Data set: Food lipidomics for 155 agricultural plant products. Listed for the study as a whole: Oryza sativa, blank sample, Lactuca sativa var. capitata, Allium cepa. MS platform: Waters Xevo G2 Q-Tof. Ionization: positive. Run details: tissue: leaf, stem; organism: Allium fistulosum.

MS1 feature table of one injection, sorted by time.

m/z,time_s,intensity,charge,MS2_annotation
1021.796,345,2.5e3,1,
826.629,345,1.8e3,1,
842.673,346,1.0e4,1,
814.631,346,9.3e3,1,
887.557,346,3.6e3,1,
1046.770,346,2.2e3,1,
887.572,347,3.1e3,1,
1026.769,348,4.9e3,1,
614.570,348,1.9e3,1,
1093.804,348,1.7e3,-,
1052.776,349,4.6e4,1,
558.525,349,4.2e3,1,
540.507,349,3.2e3,1,
558.516,349,3.4e3,1,
1057.731,349,3.3e3,1,
540.514,349,3.0e3,-,
1027.767,349,2.1e3,-,
558.538,349,1.6e3,-,
655.640,350,2.9e3,-,
684.648,351,2.0e4,1,
830.686,351,1.7e4,1,C51H92NO7+
804.667,351,8.3e3,-,
572.509,351,4.5e3,-,
395.367,351,1.8e3,-,
517.294,353,3.6e3,-,
519.294,353,3.1e3,-,
630.545,354,1.6e3,1,
666.638,355,6.0e4,1,C42H84NO4+
604.529,355,7.5e3,1,
724.695,355,2.7e3,-,
697.650,355,2.2e3,-,
856.701,356,9.7e4,1,*OCC1OC(OC2CCC3(C)C(=CCC4C3CCC3(C)C(C(C)CCC(CC)C(C)C)CCC43)C2)C(O)C(O)C1O with * = one 18:2 acyl chain; C53H90O7 [M+NH4]+
798.639,356,7.7e3,1,
626.586,356,7.1e3,-,
696.656,356,3.6e3,-,
861.663,356,1.8e3,-,
980.772,357,6.6e3,1,
397.381,357,4.0e3,-,
600.569,358,2.3e5,1,
658.624,358,1.9e4,1,
818.684,358,7.5e3,1,
818.688,360,9.1e3,1,
828.646,362,4.1e4,1,PE 42:2; C47H90NO8P [M+H]+
747.604,362,6.7e3,1,
1006.788,362,4.8e3,1,
765.622,362,2.6e3,1,
871.570,364,7.9e5,1,
871.895,364,4.0e3,-,
561.487,364,3.6e3,-,
668.653,366,6.0e4,1,
648.605,366,4.1e4,1,
1055.792,366,8.6e3,1,
630.592,366,6.1e3,1,
613.571,366,5.9e3,1,
737.479,366,4.1e3,-,
698.664,366,1.8e3,-,
894.546,366,1.6e3,-,
568.428,368,2.5e3,-,
832.700,370,1.2e5,1,Sitoindoside I; C51H90O7 [M+NH4]+
397.381,370,1.7e4,1,
710.663,370,1.3e4,-,
680.652,370,6.8e3,-,
401.288,370,6.5e3,-,
569.434,370,3.9e3,-,
1196.872,370,3.2e3,1,
837.656,370,2.6e3,-,
782.644,372,7.7e3,1,
768.662,373,9.0e4,1,C53H86NO2+
859.535,373,1.1e4,1,
857.531,373,1.0e4,1,
732.667,373,2.2e3,-,
983.782,373,2.0e3,-,
752.640,373,1.7e3,-,
901.755,373,1.6e3,-,
766.649,375,2.0e4,-,
982.792,375,2.2e3,-,
409.443,375,1.6e3,-,
858.718,376,1.3e4,1,C53H96NO7+
842.662,376,4.0e3,1,
685.611,378,3.4e3,-,
1030.796,378,1.0e4,1,
429.373,378,5.6e3,-,
702.640,378,5.0e3,1,
870.695,378,4.0e3,1,
165.092,378,1.9e3,-,
684.605,379,2.5e3,-,
586.558,380,9.2e3,1,
682.671,380,6.6e3,1,
712.680,380,4.3e3,-,
568.546,380,3.8e3,-,
884.737,380,3.5e3,-,
648.609,381,9.8e4,1,
737.480,381,1.3e4,1,
630.598,381,1.2e4,1,
613.571,381,9.0e3,1,
1172.884,381,1.9e3,1,
1056.815,383,4.0e3,-,
694.671,384,1.2e4,1,
632.562,386,8.1e3,1,
552.433,386,7.0e3,-,
